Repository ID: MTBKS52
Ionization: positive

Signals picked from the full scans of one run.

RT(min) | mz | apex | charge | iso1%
10.76 | 112.970 | 1.1e1 | - | -
10.76 | 100.024 | 8.1e0 | - | -
10.76 | 131.968 | 5.1e0 | - | -
10.77 | 100.512 | 4.9e1 | - | -
10.77 | 112.514 | 2.0e1 | - | -
10.78 | 101.069 | 2.3e1 | - | -
10.79 | 139.983 | 2.6e1 | - | -
10.79 | 149.962 | 1.4e1 | - | -
10.79 | 102.508 | 5.1e0 | - | -
10.79 | 389.847 | 3.0e0 | - | -
10.80 | 195.992 | 7.1e0 | - | -
10.81 | 110.518 | 1.3e1 | - | -
10.84 | 142.988 | 9.2e0 | - | -
10.85 | 476.291 | 7.6e0 | - | -
10.85 | 101.507 | 6.1e0 | - | -
10.87 | 112.519 | 2.6e1 | - | -
10.87 | 141.962 | 7.2e1 | - | -
10.87 | 176.960 | 8.2e0 | - | -
10.87 | 114.969 | 6.1e0 | - | -
10.88 | 243.888 | 1.0e1 | - | -
10.90 | 130.970 | 6.3e1 | - | -
10.90 | 306.896 | 9.1e0 | - | -
10.90 | 157.000 | 7.9e0 | - | -
10.92 | 101.039 | 8.2e0 | - | -
10.92 | 130.008 | 2.0e1 | - | -
10.92 | 149.961 | 1.6e1 | - | -
10.92 | 265.899 | 4.1e0 | - | -
10.92 | 102.005 | 4.1e0 | - | -
10.94 | 182.987 | 4.7e1 | - | -
10.95 | 492.749 | 3.0e0 | - | -
10.97 | 184.989 | 8.8e1 | - | -
10.97 | 100.509 | 4.4e1 | - | -
10.98 | 153.975 | 1.9e1 | - | -
10.98 | 147.975 | 9.5e0 | - | -
10.98 | 110.021 | 7.6e1 | - | -
10.98 | 111.523 | 4.3e1 | - | -
10.98 | 176.978 | 8.1e0 | - | -
10.99 | 117.928 | 7.1e0 | - | -
11.01 | 113.021 | 2.4e1 | - | -
11.01 | 101.496 | 4.1e0 | - | -
11.02 | 139.990 | 3.4e1 | - | -
11.02 | 111.968 | 9.6e0 | - | -
11.03 | 128.956 | 3.5e1 | - | -
11.03 | 109.512 | 5.1e0 | - | -
11.05 | 102.033 | 1.0e1 | - | -
11.06 | 100.510 | 4.4e1 | - | -
11.06 | 274.852 | 1.0e1 | - | -
11.07 | 115.969 | 1.2e1 | - | -
11.07 | 144.996 | 5.9e0 | - | -
11.08 | 241.889 | 4.0e1 | - | -
11.08 | 140.992 | 3.2e1 | - | -
11.09 | 139.032 | 1.2e1 | - | -
11.09 | 113.969 | 4.4e1 | - | -
11.11 | 101.073 | 2.9e1 | - | -
11.12 | 196.008 | 8.1e0 | - | -
11.13 | 124.953 | 6.1e0 | - | -
11.14 | 113.015 | 2.7e1 | - | -
11.15 | 100.013 | 1.1e1 | - | -
11.15 | 126.977 | 9.1e0 | - | -
11.16 | 117.971 | 8.1e0 | - | -
11.17 | 141.964 | 8.3e1 | - | -
11.17 | 130.971 | 6.0e1 | - | -
11.17 | 146.957 | 8.1e0 | - | -
11.20 | 184.990 | 8.2e1 | - | -
11.20 | 256.919 | 1.0e1 | - | -
11.20 | 114.025 | 8.1e0 | - | -
11.22 | 139.021 | 1.3e1 | - | -
11.23 | 119.055 | 1.0e1 | - | -
11.24 | 101.503 | 6.1e0 | - | -
11.25 | 144.964 | 6.6e0 | - | -
11.25 | 130.012 | 1.4e1 | - | -
11.26 | 113.961 | 4.4e1 | - | -
11.26 | 223.994 | 1.8e1 | - | -
11.27 | 141.962 | 7.4e1 | - | -
11.27 | 141.006 | 2.4e1 | - | -
11.27 | 148.975 | 7.1e0 | - | -
11.28 | 101.020 | 6.1e0 | - | -
11.29 | 115.966 | 1.1e1 | - | -
11.31 | 113.967 | 4.0e1 | - | -
11.31 | 100.511 | 4.1e1 | - | -
11.31 | 180.983 | 5.1e0 | - | -
11.33 | 101.081 | 1.8e1 | - | -
11.34 | 479.308 | 1.4e1 | - | -
11.34 | 102.034 | 1.1e1 | - | -
11.35 | 183.977 | 9.5e0 | - | -
11.36 | 139.023 | 1.1e1 | - | -
11.36 | 110.019 | 8.7e1 | - | -
11.36 | 148.959 | 3.6e0 | - | -
11.38 | 154.976 | 3.0e1 | - | -
11.38 | 159.967 | 1.4e1 | - | -
11.38 | 129.049 | 1.0e1 | - | -
11.39 | 115.957 | 8.5e0 | - | -
11.40 | 147.971 | 1.8e1 | - | -
11.40 | 125.958 | 5.8e0 | - | -
11.41 | 182.979 | 6.0e1 | - | -
11.42 | 130.969 | 5.8e1 | - | -
11.42 | 156.974 | 1.7e1 | - | -
11.43 | 303.877 | 1.9e1 | - | -
11.44 | 190.965 | 4.1e0 | - | -
11.45 | 259.881 | 8.1e0 | - | -
